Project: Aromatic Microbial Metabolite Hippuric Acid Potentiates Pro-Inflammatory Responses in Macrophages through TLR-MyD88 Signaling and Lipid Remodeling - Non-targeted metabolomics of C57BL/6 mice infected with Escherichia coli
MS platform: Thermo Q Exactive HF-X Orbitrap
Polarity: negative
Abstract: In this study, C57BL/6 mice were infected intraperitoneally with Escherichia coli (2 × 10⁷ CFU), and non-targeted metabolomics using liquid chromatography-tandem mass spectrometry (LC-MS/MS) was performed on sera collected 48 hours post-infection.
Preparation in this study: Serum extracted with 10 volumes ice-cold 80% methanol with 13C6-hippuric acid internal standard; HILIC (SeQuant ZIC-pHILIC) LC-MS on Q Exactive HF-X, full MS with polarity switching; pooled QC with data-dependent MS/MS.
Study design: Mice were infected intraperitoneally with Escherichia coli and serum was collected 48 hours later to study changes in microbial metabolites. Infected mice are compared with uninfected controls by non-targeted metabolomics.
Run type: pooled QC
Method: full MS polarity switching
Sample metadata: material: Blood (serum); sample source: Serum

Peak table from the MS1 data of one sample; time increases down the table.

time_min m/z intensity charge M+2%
12.37 350.908 2.3e5 - -
12.39 86.975 3.3e6 - -
12.41 219.176 3.9e6 - -
12.41 93.035 3.3e6 - -
12.41 138.020 2.4e6 - -
12.41 78.959 2.0e6 - -
12.41 196.939 1.3e6 - -
12.41 358.907 8.1e5 - -
12.41 161.046 2.5e5 - -
12.43 166.054 9.7e5 - -
12.43 272.993 3.3e5 - -
12.47 724.833 2.2e5 - -
12.49 116.929 2.2e6 - -
12.49 550.831 8.5e5 - -
12.49 196.895 6.2e5 - -
12.51 178.884 2.6e5 - -
12.54 194.906 1.4e6 - -
12.58 78.959 1.8e6 - -
12.58 174.953 7.8e5 - -
12.60 93.035 3.2e6 - -
12.60 96.970 1.6e6 - -
12.64 350.934 2.0e5 - -
12.66 91.022 1.8e6 - -
12.66 174.975 2.8e5 - -
12.68 84.009 4.2e6 - -
12.69 157.123 1.7e6 - -
12.69 96.970 1.6e6 - -
12.69 176.961 1.2e6 - -
12.71 174.952 7.9e5 - -
12.73 93.035 3.2e6 - -
12.73 86.975 2.9e6 - -
12.73 94.990 7.9e5 - -
12.75 196.939 1.4e6 - -
12.75 115.076 1.2e6 - -
12.75 101.061 1.1e6 - -
12.77 219.176 3.8e6 - -
12.77 116.929 2.0e6 - -
12.77 78.959 1.8e6 - -
12.79 138.020 2.5e6 - -
12.79 174.952 8.0e5 - -
12.79 241.003 3.1e5 - -
12.81 143.108 1.7e6 - -
12.84 91.022 1.9e6 1 -
12.86 131.083 2.9e5 - -
12.92 143.108 1.8e6 - -
12.94 101.061 1.1e6 - -
12.94 179.883 2.4e5 - -
12.94 342.317 2.3e5 - -
12.96 94.990 7.7e5 - -
12.98 288.901 1.5e6 - -
12.98 114.933 1.2e6 - -
12.98 80.965 2.3e5 - -
13.00 115.076 1.3e6 - -
13.00 113.937 2.0e5 - -
13.01 78.959 1.8e6 - -
13.03 93.035 3.4e6 - -
13.03 157.123 1.9e6 - -
13.03 196.976 2.1e5 - -
13.05 138.020 2.6e6 - -
13.05 91.022 2.1e6 - -
13.05 143.108 1.8e6 - -
13.05 115.076 1.4e6 - -
13.09 86.975 2.4e6 - -
13.09 116.929 2.2e6 - -
13.11 91.022 2.0e6 - -
13.11 143.108 1.9e6 - -
13.11 166.994 6.8e5 - -
13.11 174.938 2.6e5 - -
13.13 214.937 1.8e6 - -
13.13 96.970 1.5e6 - -
13.13 121.029 1.5e6 - -
13.15 196.939 1.6e6 - -
13.15 115.076 1.3e6 - -
13.15 101.061 1.2e6 - -
13.15 374.867 9.1e5 1 -
13.15 154.062 3.5e5 - -
13.15 582.805 2.6e5 - -
13.16 116.929 2.2e6 - -
13.16 254.982 2.1e6 1 4
13.16 176.961 1.1e6 - -
13.16 334.849 4.8e5 - -
13.18 219.176 3.6e6 - -
13.18 138.020 2.6e6 - -
13.18 194.906 1.6e6 - -
13.18 272.888 7.4e5 - -
13.18 352.859 3.5e5 1 -
13.20 94.990 7.5e5 - -
13.20 227.993 4.4e5 - -
13.24 94.991 6.8e5 - -
13.30 238.987 5.5e5 - -
13.33 84.009 4.1e6 - -
13.33 196.939 1.5e6 - -
13.33 101.061 1.1e6 - -
13.33 89.024 7.7e5 - -
13.35 548.855 7.4e5 - -
13.35 94.990 7.3e5 - -
13.37 86.975 2.4e6 - -
13.37 78.959 2.3e5 - -
13.39 157.123 1.7e6 - -
13.41 809.258 1.5e6 2 -
